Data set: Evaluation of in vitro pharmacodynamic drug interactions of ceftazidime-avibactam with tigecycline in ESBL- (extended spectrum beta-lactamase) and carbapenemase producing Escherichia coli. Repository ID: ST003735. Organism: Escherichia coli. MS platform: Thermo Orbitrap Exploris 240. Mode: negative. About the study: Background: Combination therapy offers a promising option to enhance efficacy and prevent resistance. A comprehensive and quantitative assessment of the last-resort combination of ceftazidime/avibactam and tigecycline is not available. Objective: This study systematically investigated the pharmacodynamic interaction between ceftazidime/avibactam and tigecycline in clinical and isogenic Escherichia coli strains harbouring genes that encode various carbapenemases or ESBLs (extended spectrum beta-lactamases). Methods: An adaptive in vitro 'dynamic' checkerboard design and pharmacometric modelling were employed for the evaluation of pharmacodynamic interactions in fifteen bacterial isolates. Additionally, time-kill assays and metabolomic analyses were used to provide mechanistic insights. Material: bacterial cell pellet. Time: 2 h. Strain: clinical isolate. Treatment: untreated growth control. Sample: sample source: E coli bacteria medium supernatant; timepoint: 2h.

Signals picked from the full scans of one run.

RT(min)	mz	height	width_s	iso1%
12.27	229.0120	8.1e4	9	-
12.28	172.9581	2.4e5	23	-
12.29	410.0279	7.9e4	8	-
12.30	179.0383	1.5e5	60	-
12.31	83.0251	3.6e5	10	-
12.32	134.8650	1.3e5	26	-
12.32	196.9945	9.8e4	23	-
12.34	134.8663	8.1e4	24	-
12.34	232.9248	7.5e4	23	-
12.34	117.9288	7.0e4	26	-
12.35	250.9817	1.6e5	23	-
12.35	210.9318	1.1e5	23	-
12.36	393.5421	3.2e5	8	24
12.36	562.0481	3.2e5	5	16
12.36	401.5291	1.3e5	8	-
12.36	278.0007	1.1e5	24	-
12.36	788.0893	8.7e4	7	41
12.37	116.9287	6.0e5	24	-
12.37	766.1074	2.3e5	11	24
12.38	132.8680	2.4e5	26	-
12.38	606.0742	1.2e5	6	18
12.38	286.9121	9.1e4	23	-
12.39	273.1206	1.1e6	5	10
12.39	155.0019	5.7e5	31	-
12.39	208.9348	2.6e5	23	-
12.39	255.1100	2.2e5	5	8
12.39	96.9697	2.1e5	6	-
12.39	383.5485	1.5e5	9	14
12.39	229.0831	1.5e5	5	10
12.39	295.1025	8.7e4	5	-
12.39	136.8634	6.6e4	21	-
12.40	260.0890	7.9e4	7	-
12.41	147.0300	6.7e5	7	4
12.41	235.9538	1.3e5	23	-
12.42	134.8948	1.2e6	28	-
12.42	136.8918	3.4e5	4	-
12.42	165.0195	3.0e5	12	10
12.42	247.0937	8.9e4	4	-
12.42	356.1720	6.8e4	8	-
12.43	272.8834	1.1e6	3	-
12.43	195.9060	8.7e5	3	8
12.43	236.9530	6.4e5	23	-
12.43	78.9591	4.5e5	2	-
12.43	192.9116	3.3e5	3	-
12.43	273.8832	2.0e5	3	15
12.43	196.9013	1.0e5	11	-
12.43	237.9530	8.8e4	18	-
12.43	160.0253	8.2e4	3	-
12.43	314.9306	8.1e4	26	-
12.43	274.8802	7.2e4	3	-
12.44	350.8611	9.6e4	3	-
12.44	304.9793	8.3e4	4	-
12.44	240.8429	8.0e4	3	-
12.44	290.0996	7.5e4	6	-
12.45	352.8502	9.3e4	3	21
12.45	245.1144	6.6e4	7	-
12.46	182.9971	2.1e5	18	-
12.47	61.0181	2.1e6	5	-
12.47	133.9919	1.3e5	23	-
12.47	401.0163	9.5e4	12	19
12.48	78.9591	2.0e6	4	-
12.48	178.8845	1.4e6	8	-
12.48	197.8951	1.3e6	9	12
12.48	194.9006	6.1e5	9	-
12.48	314.9056	4.2e5	11	-
12.48	296.8203	1.9e5	6	25
12.48	330.8796	1.5e5	11	-
12.48	236.9028	1.4e5	11	-
12.48	231.0624	1.2e5	6	-
12.48	98.9739	8.7e4	11	-
12.48	214.9691	8.4e4	18	-
12.48	512.8230	7.6e4	6	-
12.48	328.9373	6.5e4	9	-
12.50	412.8828	3.2e5	8	-
12.50	278.9498	1.5e5	7	-
12.50	232.9025	1.5e5	13	-
12.50	198.9180	1.5e5	13	-
12.50	158.9256	1.3e5	8	-
12.50	179.8847	1.3e5	9	16
12.50	450.8385	8.6e4	13	-
12.51	292.9236	6.5e5	7	-
12.51	231.0988	4.3e5	6	11
12.51	254.9134	3.5e5	11	-
12.51	178.9729	2.3e5	16	-
12.51	229.0120	1.1e5	8	-
12.51	198.9835	8.9e4	14	-
12.51	390.9009	8.1e4	5	-
12.51	354.8391	7.0e4	8	-
12.51	510.8592	6.8e4	8	-
12.52	61.0181	2.1e6	4	-
12.52	174.9471	6.9e5	15	-
12.52	216.9286	3.5e5	13	-
12.52	213.0882	2.1e5	5	14
12.52	334.8800	1.7e5	8	-
12.52	184.9858	1.3e5	18	-
12.52	428.8566	1.2e5	9	-
12.52	329.0759	1.1e5	5	-
12.52	207.9922	1.0e5	11	-
12.52	414.8465	6.9e4	6	-
12.53	96.9716	7.6e4	9	-
12.53	96.9823	6.9e4	3	-
12.54	65.0146	1.8e5	56	-
12.54	96.9675	1.2e5	6	-
12.54	532.8411	8.2e4	11	-
12.54	548.8155	7.5e4	11	-
12.55	314.8803	8.8e4	11	-
12.56	166.9753	1.3e5	5	-
12.57	152.9865	4.0e5	11	-
12.57	434.8647	1.0e5	13	-
12.57	352.8618	7.3e4	14	-
12.59	73.0296	4.8e5	9	-
12.59	252.9244	7.1e4	13	-
12.60	234.9138	7.3e4	14	-
12.61	336.8877	1.0e5	15	-
12.61	352.8502	8.8e4	12	23
12.62	116.9287	2.8e5	6	-
12.62	136.0438	1.2e5	8	-
12.64	191.0199	1.2e6	14	-
12.64	272.8833	8.3e5	6	-
12.64	273.8832	1.6e5	6	15
12.64	123.9022	1.5e5	130	-
12.64	350.8611	8.5e4	6	-
12.64	196.9047	6.6e4	7	-
12.65	195.9060	5.4e5	11	9
12.65	236.9529	5.1e5	13	3
12.65	237.9530	7.2e4	7	-
12.66	133.0144	4.1e5	8	-
12.66	62.7836	2.3e5	2	-
12.66	192.9115	2.0e5	10	-
12.67	155.0019	5.6e5	16	-
12.67	545.9810	1.2e5	9	15
12.67	523.9994	9.4e4	8	17
12.67	265.1480	7.2e4	9	-
12.68	61.0181	2.2e6	8	-
12.68	192.0233	9.4e4	10	22
12.68	268.9161	7.6e4	18	-
12.69	274.8723	5.4e5	5	-
12.69	275.8722	8.3e4	5	-
12.70	89.0245	3.3e5	12	-
12.71	62.7837	1.1e6	3	-
12.71	587.0295	5.8e5	5	17
12.71	603.0036	2.2e5	6	18
12.71	685.0062	2.0e5	6	19
12.71	448.0045	1.6e5	8	18
12.71	700.9802	8.9e4	5	-
12.71	643.0248	8.0e4	3	-
12.72	158.9393	2.6e5	11	-
12.72	205.0355	2.2e5	13	-
12.72	168.9814	1.9e5	5	-
12.72	463.9783	8.1e4	8	-
12.72	706.9883	8.0e4	6	18
12.75	61.0181	2.1e6	8	-
12.75	73.0295	5.0e5	6	-
12.75	116.9287	3.0e5	19	-
12.76	618.0852	8.3e5	5	19
12.76	133.0144	5.6e5	6	-
12.76	217.0831	1.5e5	4	-
12.77	61.0183	2.0e6	3	-
12.77	259.0225	3.0e5	7	7
12.78	377.0343	7.7e4	6	-
12.79	322.0448	7.1e5	6	9
12.79	345.0082	7.4e4	10	-
12.80	350.8611	7.3e4	24	27
12.81	78.9591	2.6e5	12	-
12.82	89.0245	3.2e5	6	-
12.82	284.9868	7.6e4	17	-
12.83	366.9903	1.0e5	11	-
12.84	61.0182	1.9e6	4	-
12.84	246.0276	1.9e5	12	-
12.84	246.0338	8.2e4	11	26
12.85	269.0129	1.9e5	16	-
12.85	106.0412	1.2e5	2	-
12.86	261.0382	4.5e5	6	6
12.86	249.0267	3.4e5	12	-
12.86	219.0624	2.8e5	6	10
12.86	124.0197	1.6e5	12	-
12.87	233.0781	3.2e5	12	9
12.89	61.0182	2.0e6	8	-
12.89	115.0038	1.9e5	3	-
12.91	117.0195	2.8e5	33	-
12.92	678.0951	3.9e5	6	24
12.92	349.5356	7.0e4	6	28
12.93	338.5446	1.3e6	5	22
12.95	259.0226	3.6e5	6	8
12.96	115.0038	1.5e6	4	4
12.96	71.0139	4.8e5	5	3
12.97	134.8948	4.2e5	4	-
12.97	187.0250	9.2e4	6	-
12.98	61.0182	1.9e6	2	-
12.98	179.0383	1.4e5	36	-
12.99	314.9307	7.7e4	42	-
13.00	289.0332	3.3e5	6	8
13.02	61.0182	2.0e6	6	-
13.02	96.9697	8.6e5	3	-
13.05	146.9662	5.0e5	12	-
13.06	106.0412	1.4e5	2	-
13.07	179.0384	1.5e5	5	-
13.07	355.9786	8.1e4	34	22
13.10	173.0094	7.0e5	6	7
13.10	189.0520	5.4e5	5	6
13.10	129.0195	3.3e5	6	4
13.10	362.0515	1.6e5	6	9
13.10	85.0296	1.2e5	9	-
13.11	61.0182	2.0e6	9	-
13.11	639.1093	1.5e6	5	23
13.11	232.9249	1.4e5	34	-
13.11	601.1625	1.2e5	4	18
13.12	134.8949	4.5e5	9	-
13.12	286.9122	1.7e5	33	-
13.12	288.9092	8.3e4	27	-
13.13	313.9313	2.2e5	42	-
13.14	133.0145	3.3e5	11	-
13.14	255.0738	2.0e5	5	9
13.14	346.0273	7.0e4	38	-
13.15	116.9287	2.8e5	7	-
13.15	65.0146	1.5e5	11	-
13.17	242.1514	1.4e5	8	12
13.21	73.0296	4.6e5	4	-
13.21	423.0307	1.6e5	19	14
13.21	78.9592	8.3e4	4	-
13.22	402.9958	9.3e5	7	10
13.22	89.0245	3.3e5	27	-
13.23	179.0384	1.4e5	4	-
13.23	424.9776	8.9e4	7	8
13.27	61.0182	1.9e6	4	-
13.29	133.0145	4.5e5	2	-
13.29	73.0296	4.5e5	4	-
13.30	146.9662	6.1e5	13	-
13.30	61.9878	1.8e5	2	-
13.32	116.9287	3.0e5	10	-
13.33	172.9582	2.9e5	34	-
13.34	61.0182	1.9e6	2	-
13.34	146.9662	6.3e5	6	-
13.34	278.0007	1.7e5	69	-
13.34	179.0383	1.5e5	38	-
13.35	133.0145	5.5e5	4	-
13.35	480.9825	1.2e5	9	15
13.38	89.0245	3.4e5	19	-
13.40	61.0182	1.9e6	3	-
13.41	531.2423	3.1e5	6	22
13.43	194.9061	1.5e6	21	-
13.43	189.0883	7.7e4	11	-
13.45	61.0181	2.0e6	4	-
13.45	73.0296	4.5e5	21	-
13.46	259.0225	8.3e5	6	6
13.46	364.0827	8.6e4	5	15
13.47	241.0580	8.8e5	4	8
13.47	165.0195	3.4e5	55	-
13.47	191.0199	3.1e5	6	9
13.47	356.1720	1.0e5	12	-
13.47	223.0474	7.3e4	4	-
13.48	134.8948	9.0e5	31	-
13.48	83.0251	3.9e5	18	-
13.48	205.0355	1.1e5	7	-
13.48	216.9096	7.9e4	6	-
13.48	236.9881	6.6e4	6	-
13.50	96.9602	1.4e6	8	-
13.51	439.0967	1.2e5	10	17
13.51	192.9115	1.0e5	23	-
13.53	822.6261	1.8e5	8	83
13.54	141.0171	2.1e6	6	-
13.56	61.0182	1.9e6	3	-
13.56	235.9538	1.9e5	70	-
13.56	386.0166	1.3e5	8	12
13.60	61.0182	1.9e6	4	-
13.62	83.0251	3.8e5	5	-
13.63	61.0181	2.0e6	5	-
13.64	146.9661	4.1e5	18	-
13.65	258.0385	3.2e5	9	7
13.68	83.0251	3.9e5	12	-
13.68	106.0412	1.1e5	4	-
13.69	156.9910	3.9e5	21	-
13.69	313.9311	2.4e5	21	-
13.71	194.9060	1.5e6	8	-
13.72	184.9858	8.7e5	6	4
13.76	355.9784	7.2e4	18	-
13.78	61.0182	1.9e6	4	-
13.78	286.9121	1.6e5	23	-
13.78	232.9248	1.1e5	22	-
13.78	252.9788	8.6e4	54	-
13.79	141.0171	2.1e6	31	-
13.79	288.9091	7.9e4	20	-
13.80	250.9818	1.8e5	59	-
13.83	91.0303	8.2e4	69	-
13.84	208.9348	3.9e5	55	-
13.84	808.6227	3.0e5	9	114
13.84	210.9318	1.7e5	54	-
13.84	430.0920	7.4e4	17	-
13.85	73.0295	4.7e5	12	-
13.87	429.0882	6.0e5	21	-
13.87	340.1130	2.0e5	5	17
13.87	356.0871	8.9e4	6	17
13.87	220.9711	7.9e4	17	-
13.88	106.0412	1.7e5	3	-
13.88	91.0302	6.8e4	8	-
13.91	155.0019	6.4e5	76	-
13.91	165.0195	3.5e5	44	-
13.92	274.1410	7.6e4	4	-
13.93	449.1061	1.2e5	11	17
13.94	71.0139	7.2e4	95	-
13.95	411.1503	8.9e5	9	16
13.96	427.1240	4.3e5	8	16
13.96	179.0383	1.7e5	21	10
13.96	801.3248	1.6e5	7	-
13.96	78.9591	9.6e4	15	-
13.96	458.5636	7.5e4	6	-
13.97	191.0199	8.2e5	7	7
13.97	205.0355	3.3e5	11	11
13.97	779.3424	3.1e5	5	39
13.97	263.4754	2.4e5	8	18
13.97	97.2931	9.5e4	6	-
13.97	314.9656	9.2e4	7	-
13.98	89.0245	3.6e5	21	-
13.98	445.0879	3.5e5	6	15
13.98	426.0227	3.1e5	11	-
13.98	489.0933	2.0e5	6	19
13.98	817.2982	7.2e4	6	44
14.00	505.9886	1.8e6	9	12
14.00	487.1354	9.9e4	7	26
14.00	279.0350	8.4e4	8	-
14.00	233.0780	7.6e4	10	-
14.00	487.1450	7.2e4	8	-
14.01	236.9881	4.1e5	8	4
14.01	587.9788	1.1e5	9	28
14.01	235.9917	1.1e5	7	-
14.02	598.6582	8.8e4	8	53
14.03	61.0182	2.1e6	4	-
14.03	73.0296	5.0e5	10	-
14.03	115.0038	1.9e5	34	-
14.03	433.1320	1.3e5	11	18
14.03	341.1471	9.4e4	6	-
14.04	106.0412	1.1e5	2	-
14.05	156.9910	3.7e5	4	-
14.05	527.9705	1.4e5	12	-
14.06	61.0181	2.0e6	3	-
14.06	194.9060	2.0e6	4	-
14.07	236.9530	3.7e5	14	-
14.08	192.9116	1.1e5	13	-
14.08	137.0278	6.7e4	34	-
14.09	194.9060	2.1e6	9	-
14.09	195.9060	2.9e5	13	-
14.09	235.9538	2.4e5	12	-
14.10	61.0182	1.9e6	3	-
14.10	314.9307	7.2e4	11	-
14.12	402.0116	3.1e5	8	14
14.13	272.8834	3.9e5	10	-
14.13	313.9312	2.3e5	11	-
14.13	275.0887	6.7e4	7	-
14.14	210.9318	1.8e5	11	-
14.16	208.9348	4.4e5	12	-
14.16	286.9121	1.6e5	10	-
14.16	206.9678	8.7e4	12	-
14.16	273.8833	7.4e4	11	-
14.17	288.9091	7.5e4	11	-
14.19	184.9858	1.0e6	27	-
14.19	156.9910	3.6e5	13	-
14.19	604.0698	2.4e5	5	21
14.21	620.0533	5.1e5	6	19
14.21	337.0780	1.7e5	5	18
14.21	216.0515	7.2e4	6	-
14.22	106.0412	1.2e5	3	-
14.22	402.9954	1.1e5	6	10
14.22	309.5234	1.1e5	6	-
14.23	61.0181	2.0e6	8	-
14.25	172.9581	4.1e5	11	-
14.25	237.0833	8.8e4	18	-
14.27	575.3648	9.3e4	8	-
14.27	160.0825	8.9e4	14	-
14.28	136.0995	6.9e5	8	-
14.28	131.0827	2.1e5	8	7
14.28	359.2569	1.8e5	7	-
14.28	255.1076	7.7e4	16	-
14.28	397.2128	6.8e4	10	-
14.29	178.1213	5.9e5	9	-
14.29	261.1277	3.3e5	14	-
14.29	162.0982	2.0e5	8	-
14.29	180.1217	1.7e5	9	-
14.29	277.1016	1.1e5	14	-
14.29	395.2335	1.1e5	9	-
14.29	533.3681	9.8e4	7	-
14.29	353.2367	7.9e4	8	-
14.30	141.0171	1.8e6	4	-
14.30	742.0678	7.8e5	7	23
14.30	381.2389	1.8e5	10	-
14.30	539.3883	1.3e5	7	-
14.30	375.2187	8.4e4	9	-
14.30	620.0199	6.7e4	6	-
14.31	569.3447	7.5e4	8	-
14.32	73.0295	4.7e5	44	-
14.32	83.0251	4.0e5	12	-
14.32	106.0412	9.1e4	3	-
14.33	179.0383	1.7e5	26	-
14.35	264.1022	7.5e4	13	-
14.37	61.0181	2.1e6	6	-
14.40	146.9661	5.1e5	18	-
14.42	61.0181	2.0e6	4	-
14.46	78.9591	1.4e5	5	-
14.46	355.9783	7.1e4	14	-
14.47	106.0412	1.7e5	2	-
14.47	91.0302	8.9e4	66	-
